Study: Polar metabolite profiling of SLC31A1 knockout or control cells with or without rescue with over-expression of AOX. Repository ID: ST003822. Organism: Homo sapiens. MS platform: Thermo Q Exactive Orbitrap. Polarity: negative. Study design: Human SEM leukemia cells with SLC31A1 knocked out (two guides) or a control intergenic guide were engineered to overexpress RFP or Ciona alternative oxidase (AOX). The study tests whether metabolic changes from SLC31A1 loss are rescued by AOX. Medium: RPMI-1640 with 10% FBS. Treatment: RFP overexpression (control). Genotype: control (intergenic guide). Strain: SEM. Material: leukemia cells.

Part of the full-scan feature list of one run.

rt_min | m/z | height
18.00 | 161.952 | 1.1e5
18.00 | 800.769 | 9.5e4
18.00 | 611.815 | 9.1e4
18.00 | 661.452 | 8.2e4
18.01 | 296.920 | 9.7e5
18.01 | 522.863 | 7.4e5
18.01 | 526.829 | 7.3e5
18.01 | 269.928 | 6.5e5
18.01 | 654.791 | 6.1e5
18.01 | 244.963 | 4.4e5
18.01 | 548.829 | 3.1e5
18.01 | 400.924 | 2.6e5
18.01 | 334.939 | 2.3e5
18.01 | 628.831 | 2.1e5
18.01 | 228.909 | 1.8e5
18.01 | 420.864 | 1.6e5
18.01 | 646.792 | 1.4e5
18.02 | 844.729 | 1.4e6
18.02 | 227.948 | 1.4e6
18.02 | 453.851 | 1.4e6
18.02 | 277.925 | 1.2e6
18.02 | 613.803 | 1.1e6
18.02 | 206.950 | 1.0e6
18.02 | 171.961 | 9.6e5
18.02 | 465.856 | 9.4e5
18.02 | 163.994 | 7.1e5
18.02 | 789.409 | 7.0e5
18.02 | 860.053 | 6.6e5
18.02 | 683.444 | 6.4e5
18.02 | 613.302 | 5.3e5
18.02 | 237.932 | 4.2e5
18.02 | 167.961 | 3.9e5
18.02 | 99.006 | 3.7e5
18.02 | 620.815 | 3.6e5
18.02 | 124.972 | 3.2e5
18.02 | 726.780 | 3.2e5
18.02 | 878.216 | 3.1e5
18.02 | 865.731 | 2.5e5
18.02 | 230.948 | 2.3e5
18.02 | 315.402 | 2.1e5
18.02 | 832.746 | 1.8e5
18.02 | 383.890 | 1.7e5
18.02 | 694.805 | 1.6e5
18.02 | 101.989 | 1.5e5
18.02 | 400.654 | 1.2e5
18.02 | 285.006 | 9.0e4
18.02 | 354.893 | 8.7e4
18.02 | 285.990 | 8.7e4
18.02 | 154.015 | 7.9e4
18.04 | 256.927 | 1.2e6
18.04 | 96.988 | 1.5e6
18.04 | 189.943 | 8.1e5
18.04 | 873.384 | 4.4e5
18.04 | 156.955 | 3.8e5
18.04 | 754.423 | 2.6e5
18.04 | 909.716 | 2.3e5
18.04 | 580.815 | 2.3e5
18.04 | 574.822 | 2.2e5
18.04 | 182.005 | 1.9e5
18.04 | 813.738 | 1.5e5
18.04 | 790.077 | 1.5e5
18.04 | 73.978 | 1.5e5
18.04 | 271.938 | 9.2e4
18.04 | 105.019 | 8.0e4
18.04 | 394.965 | 7.3e4
18.04 | 392.939 | 6.9e4
18.06 | 666.784 | 4.4e5
18.06 | 400.814 | 2.5e5
18.06 | 334.855 | 2.2e5
18.06 | 228.913 | 1.7e5
18.06 | 294.877 | 1.6e5
18.06 | 527.331 | 1.4e5
18.07 | 162.954 | 5.3e5
18.07 | 505.849 | 4.8e5
18.07 | 134.973 | 3.4e5
18.07 | 163.016 | 2.8e5
18.07 | 122.963 | 2.2e5
18.07 | 138.999 | 1.8e5
18.07 | 228.837 | 1.3e5
18.07 | 295.039 | 1.2e5
18.07 | 123.004 | 1.2e5
18.07 | 667.286 | 1.2e5
18.07 | 401.083 | 1.0e5
18.07 | 614.305 | 9.9e4
18.07 | 254.930 | 9.5e4
18.07 | 242.946 | 8.7e4
18.07 | 547.326 | 8.5e4
18.07 | 412.886 | 7.7e4
18.09 | 334.863 | 2.0e5
18.09 | 792.747 | 2.6e5
18.09 | 165.973 | 2.6e5
18.09 | 205.974 | 2.4e5
18.09 | 335.398 | 2.1e5
18.09 | 270.962 | 2.0e5
18.09 | 840.764 | 1.9e5
18.09 | 683.779 | 1.8e5
18.09 | 305.920 | 1.6e5
18.09 | 718.273 | 1.5e5
18.09 | 266.929 | 1.5e5
18.09 | 386.882 | 1.2e5
